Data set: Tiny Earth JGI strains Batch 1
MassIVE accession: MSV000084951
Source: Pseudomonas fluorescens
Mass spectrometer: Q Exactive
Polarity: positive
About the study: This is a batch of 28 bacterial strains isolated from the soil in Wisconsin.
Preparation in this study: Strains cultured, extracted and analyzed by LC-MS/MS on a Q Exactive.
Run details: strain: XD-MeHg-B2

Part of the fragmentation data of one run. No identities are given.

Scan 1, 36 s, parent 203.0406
# Abundant [33-100%]
119.019
# Less abundant [8-33%]
101.009 / 137.030 / 142.950 / 146.995 / 161.030 / 166.950 / 179.041 / 184.961 / 189.005

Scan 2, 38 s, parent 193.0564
# Abundant [33-100%]
119.019 / 161.030 / 179.041
# Less abundant [8-33%]
101.009 / 137.030
# Low abundance [0-8%]
132.959 / 133.035 / 143.019 / 150.969 / 175.046

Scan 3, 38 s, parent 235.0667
# Abundant [33-100%]
119.019 / 161.030 / 179.041
# Less abundant [8-33%]
101.009 / 137.030
# Low abundance [0-8%]
143.019 / 175.046 / 179.107 / 203.041 / 221.051

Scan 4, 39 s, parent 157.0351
# Abundant [33-100%]
115.025 / 133.035
# Less abundant [8-33%]
102.969 / 119.019 / 157.035
# Low abundance [0-8%]
101.009 / 120.979 / 137.030 / 151.045

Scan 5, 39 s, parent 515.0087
# Abundant [33-100%]
104.993 / 186.996 / 268.999

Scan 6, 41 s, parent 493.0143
# Abundant [33-100%]
104.993 / 247.005
# Less abundant [8-33%]
186.996 / 329.008
# Low abundance [0-8%]
268.999

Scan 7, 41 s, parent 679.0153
# Abundant [33-100%]
104.993 / 186.996 / 268.999
# Less abundant [8-33%]
433.006
# Low abundance [0-8%]
351.002

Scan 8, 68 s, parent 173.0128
# Abundant [33-100%]
130.982 / 159.014
# Less abundant [8-33%]
98.976 / 112.992 / 116.986 / 144.998
# Low abundance [0-8%]
116.967 / 122.942 / 149.012 / 154.982

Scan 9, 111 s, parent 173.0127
# Abundant [33-100%]
130.982
# Less abundant [8-33%]
98.976 / 112.992 / 116.986 / 159.014
# Low abundance [0-8%]
112.972 / 116.967 / 134.997 / 144.998 / 149.013

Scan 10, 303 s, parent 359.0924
# Abundant [33-100%]
317.082 / 335.092
# Less abundant [8-33%]
70.066 / 98.976 / 285.059 / 299.070 / 303.069 / 327.069 / 359.092
# Low abundance [0-8%]
313.107

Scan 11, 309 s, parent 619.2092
# Abundant [33-100%]
317.082 / 359.092
# Less abundant [8-33%]
299.070 / 335.093 / 377.102
# Low abundance [0-8%]
70.066 / 98.976 / 244.130 / 304.040 / 398.763

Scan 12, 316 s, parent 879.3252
# Abundant [33-100%]
317.082 / 359.092
# Less abundant [8-33%]
299.070 / 335.092 / 377.103 / 559.188
# Low abundance [0-8%]
171.971 / 406.146 / 417.897 / 566.813

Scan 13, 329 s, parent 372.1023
# Abundant [33-100%]
73.048 / 91.058 / 285.010 / 286.010 / 356.071
# Less abundant [8-33%]
70.066 / 74.047 / 92.058 / 269.979 / 300.063

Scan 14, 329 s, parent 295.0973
# Abundant [33-100%]
98.976 / 116.986 / 247.108
# Less abundant [8-33%]
70.066 / 85.041 / 134.997 / 252.931
# Low abundance [0-8%]
107.050 / 231.113 / 271.098

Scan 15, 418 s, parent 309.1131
# Abundant [33-100%]
98.976 / 116.986
# Less abundant [8-33%]
70.066 / 134.997 / 285.113
# Low abundance [0-8%]
84.082 / 86.097 / 129.103 / 263.954 / 269.272

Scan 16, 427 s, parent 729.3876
# Abundant [33-100%]
98.976 / 327.123
# Less abundant [8-33%]
116.987 / 309.112 / 345.134 / 519.251
# Low abundance [0-8%]
70.066 / 285.112

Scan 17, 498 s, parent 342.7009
# Abundant [33-100%]
70.066 / 86.097 / 243.135 / 301.087
# Less abundant [8-33%]
72.082 / 213.088 / 215.140 / 229.155 / 230.114 / 319.097

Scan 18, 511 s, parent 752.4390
# Abundant [33-100%]
70.066
# Less abundant [8-33%]
86.097 / 199.108 / 215.140 / 226.119 / 340.164 / 413.241 / 414.243 / 624.251
# Low abundance [0-8%]
481.188

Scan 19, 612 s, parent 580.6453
# Abundant [33-100%]
70.066
# Less abundant [8-33%]
71.069 / 86.097 / 215.140 / 229.155
# Low abundance [0-8%]
183.150 / 235.083 / 304.105 / 322.116 / 435.200

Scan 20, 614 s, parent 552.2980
# Abundant [33-100%]
70.066 / 183.150 / 211.145 / 229.155
# Less abundant [8-33%]
86.097 / 324.229
# Low abundance [0-8%]
230.114 / 306.218 / 342.239 / 439.293

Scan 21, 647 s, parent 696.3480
# Abundant [33-100%]
70.066 / 229.155
# Less abundant [8-33%]
72.082 / 86.097 / 120.081 / 230.159
# Low abundance [0-8%]
183.150 / 212.104 / 217.083 / 226.119

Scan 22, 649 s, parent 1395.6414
# Abundant [33-100%]
1395.644
# Less abundant [8-33%]
462.234 / 555.255 / 575.318 / 627.243 / 1179.566
# Low abundance [0-8%]
256.228 / 319.175 / 484.219 / 843.312

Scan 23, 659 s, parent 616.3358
# Abundant [33-100%]
70.066 / 229.155
# Less abundant [8-33%]
86.097 / 183.150
# Low abundance [0-8%]
72.082 / 120.081 / 136.076

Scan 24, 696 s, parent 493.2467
# Abundant [33-100%]
70.066 / 255.114 / 283.109
# Less abundant [8-33%]
86.097 / 227.118 / 380.161
# Low abundance [0-8%]
183.150 / 299.150 / 340.150 / 351.068

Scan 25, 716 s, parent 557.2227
# Abundant [33-100%]
281.100 / 557.222
# Less abundant [8-33%]
70.066 / 195.063 / 213.074 / 299.111 / 367.137 / 385.148 / 453.174 / 471.185

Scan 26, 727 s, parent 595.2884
# Abundant [33-100%]
70.066 / 227.119 / 255.113 / 296.176
# Less abundant [8-33%]
72.082 / 199.123 / 235.108 / 244.130 / 324.172 / 352.166

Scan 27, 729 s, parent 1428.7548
# Abundant [33-100%]
155.082 / 183.150 / 337.224 / 365.219 / 594.326 / 609.341 / 838.446
# Less abundant [8-33%]
230.114 / 252.135 / 411.226

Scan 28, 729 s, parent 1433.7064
# Abundant [33-100%]
1416.689 / 1433.713
# Less abundant [8-33%]
1344.703
# Low abundance [0-8%]
269.179 / 527.300 / 684.441 / 757.255 / 1174.894 / 1176.607 / 1319.662

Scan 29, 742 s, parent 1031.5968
# Abundant [33-100%]
263.140 / 360.193
# Less abundant [8-33%]
226.119 / 326.208 / 340.163 / 361.197
# Low abundance [0-8%]
195.114 / 453.247 / 635.353 / 636.341

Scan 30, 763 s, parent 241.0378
# Abundant [33-100%]
227.023 / 227.040 / 229.002 / 241.039
# Less abundant [8-33%]
211.028
# Low abundance [0-8%]
60.058 / 81.071 / 98.976 / 209.129 / 225.043

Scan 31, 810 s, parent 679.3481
# Abundant [33-100%]
70.066 / 241.134 / 269.129 / 310.192 / 314.171 / 338.187 / 366.182
# Less abundant [8-33%]
249.124 / 463.236
# Low abundance [0-8%]
523.996

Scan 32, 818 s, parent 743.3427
# Abundant [33-100%]
70.066 / 255.113 / 283.109 / 303.114 / 344.176
# Less abundant [8-33%]
218.097 / 275.118 / 372.172
# Low abundance [0-8%]
247.124 / 400.167

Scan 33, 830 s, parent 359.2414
# Abundant [33-100%]
299.163 / 359.241
# Less abundant [8-33%]
317.173
# Low abundance [0-8%]
327.199

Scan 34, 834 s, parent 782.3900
# Abundant [33-100%]
283.108
# Less abundant [8-33%]
70.066 / 255.113 / 303.114 / 344.176 / 372.171
# Low abundance [0-8%]
229.155 / 275.118 / 383.230 / 400.167

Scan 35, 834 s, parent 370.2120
# Abundant [33-100%]
70.066 / 273.135
# Less abundant [8-33%]
206.056 / 229.155 / 301.130
# Low abundance [0-8%]
86.097 / 178.061 / 183.150 / 308.749

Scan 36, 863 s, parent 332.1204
# Abundant [33-100%]
58.066 / 91.055 / 98.976 / 116.987 / 240.269 / 300.166
# Less abundant [8-33%]
244.110
# Low abundance [0-8%]
188.048 / 291.262 / 298.857

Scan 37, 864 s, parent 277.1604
# Abundant [33-100%]
235.170
# Less abundant [8-33%]
57.071 / 179.107
# Low abundance [0-8%]
159.081 / 159.117 / 183.117 / 219.138

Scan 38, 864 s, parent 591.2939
# Abundant [33-100%]
70.066 / 229.155 / 268.073 / 335.151
# Low abundance [0-8%]
105.034 / 223.032 / 297.010 / 363.146 / 436.037 / 551.756

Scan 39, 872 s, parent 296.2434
# Abundant [33-100%]
107.050 / 149.060 / 167.071
# Less abundant [8-33%]
57.071
# Low abundance [0-8%]
121.066 / 223.134

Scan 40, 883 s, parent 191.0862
# Abundant [33-100%]
98.976 / 191.086
# Less abundant [8-33%]
116.986 / 134.997
# Low abundance [0-8%]
120.081 / 121.102 / 135.117 / 189.070

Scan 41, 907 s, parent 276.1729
# Abundant [33-100%]
261.149 / 276.172
# Less abundant [8-33%]
220.105
# Low abundance [0-8%]
52.999 / 55.019 / 58.013 / 68.995 / 137.092 / 217.158 / 244.130

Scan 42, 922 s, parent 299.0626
# Abundant [33-100%]
283.049 / 285.027 / 299.063
# Less abundant [8-33%]
268.997 / 283.032
# Low abundance [0-8%]
114.122 / 179.123 / 271.989 / 272.003 / 293.115

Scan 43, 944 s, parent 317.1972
# Abundant [33-100%]
235.119 / 317.197
# Less abundant [8-33%]
151.025 / 153.040 / 167.019 / 169.035 / 185.030 / 251.114 / 299.186
# Low abundance [0-8%]
171.014

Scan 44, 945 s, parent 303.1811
# Abundant [33-100%]
153.004 / 171.014 / 237.098 / 303.181
# Less abundant [8-33%]
155.019 / 185.030 / 219.087 / 221.103 / 237.134 / 285.171

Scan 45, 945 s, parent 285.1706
# Abundant [33-100%]
171.014 / 237.098
# Less abundant [8-33%]
153.004 / 155.019 / 221.103
# Low abundance [0-8%]
137.009 / 219.087

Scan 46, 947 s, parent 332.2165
# Abundant [33-100%]
58.066 / 91.055 / 240.269
# Less abundant [8-33%]
318.199
# Low abundance [0-8%]
169.035 / 185.030 / 186.029 / 235.119 / 236.119 / 300.189

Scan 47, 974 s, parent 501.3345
# Abundant [33-100%]
206.047 / 296.296 / 501.335
# Less abundant [8-33%]
363.336
# Low abundance [0-8%]
80.874 / 125.138 / 131.064 / 241.077 / 307.096 / 378.004

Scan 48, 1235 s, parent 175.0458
# Abundant [33-100%]
119.020
# Less abundant [8-33%]
101.009 / 137.030 / 161.030
# Low abundance [0-8%]
98.976 / 116.987 / 133.035 / 161.041

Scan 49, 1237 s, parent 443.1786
# Abundant [33-100%]
387.152 / 405.163
# Less abundant [8-33%]
351.128 / 369.140 / 415.183
# Low abundance [0-8%]
98.976 / 261.177 / 423.173 / 429.166

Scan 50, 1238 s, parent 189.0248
# Abundant [33-100%]
98.976 / 116.986
# Less abundant [8-33%]
134.997 / 175.009 / 175.046
# Low abundance [0-8%]
56.966 / 133.035 / 146.974 / 157.035

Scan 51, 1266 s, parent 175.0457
# Abundant [33-100%]
119.020 / 132.959 / 150.969
# Less abundant [8-33%]
98.976 / 101.009 / 124.939 / 137.030 / 146.975 / 161.030
# Low abundance [0-8%]
128.964

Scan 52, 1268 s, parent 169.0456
# Abundant [33-100%]
155.030
# Less abundant [8-33%]
137.019 / 144.998
# Low abundance [0-8%]
70.066 / 104.964 / 122.942 / 127.035 / 130.982 / 136.954 / 154.965

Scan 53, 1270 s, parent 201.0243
# Abundant [33-100%]
144.998 / 187.009
# Less abundant [8-33%]
130.982 / 168.998
# Low abundance [0-8%]
154.942 / 155.030 / 158.964 / 164.953 / 172.953

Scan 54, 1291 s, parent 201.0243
# Abundant [33-100%]
144.998 / 187.009
# Less abundant [8-33%]
130.982 / 168.998
# Low abundance [0-8%]
116.967 / 126.987 / 142.982 / 164.953 / 201.025

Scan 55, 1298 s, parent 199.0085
# Abundant [33-100%]
158.977 / 184.993
# Less abundant [8-33%]
102.969 / 130.982 / 140.967 / 142.982 / 143.003 / 156.998 / 172.993 / 185.013

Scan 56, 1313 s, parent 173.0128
# Abundant [33-100%]
130.982
# Less abundant [8-33%]
98.976 / 112.992 / 116.987 / 159.014
# Low abundance [0-8%]
116.967 / 122.942 / 144.998 / 149.013 / 154.982

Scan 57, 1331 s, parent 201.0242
# Abundant [33-100%]
144.998 / 187.009
# Less abundant [8-33%]
168.998
# Low abundance [0-8%]
86.097 / 116.967 / 130.982 / 140.953 / 158.964 / 160.974

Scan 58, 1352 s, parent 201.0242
# Abundant [33-100%]
144.998 / 187.009
# Less abundant [8-33%]
130.982 / 168.998
# Low abundance [0-8%]
86.097 / 158.977 / 164.953 / 201.024

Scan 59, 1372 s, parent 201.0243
# Abundant [33-100%]
144.998 / 187.009
# Less abundant [8-33%]
130.982 / 168.998
# Low abundance [0-8%]
86.097 / 116.967 / 126.987 / 158.963 / 164.953 / 182.963
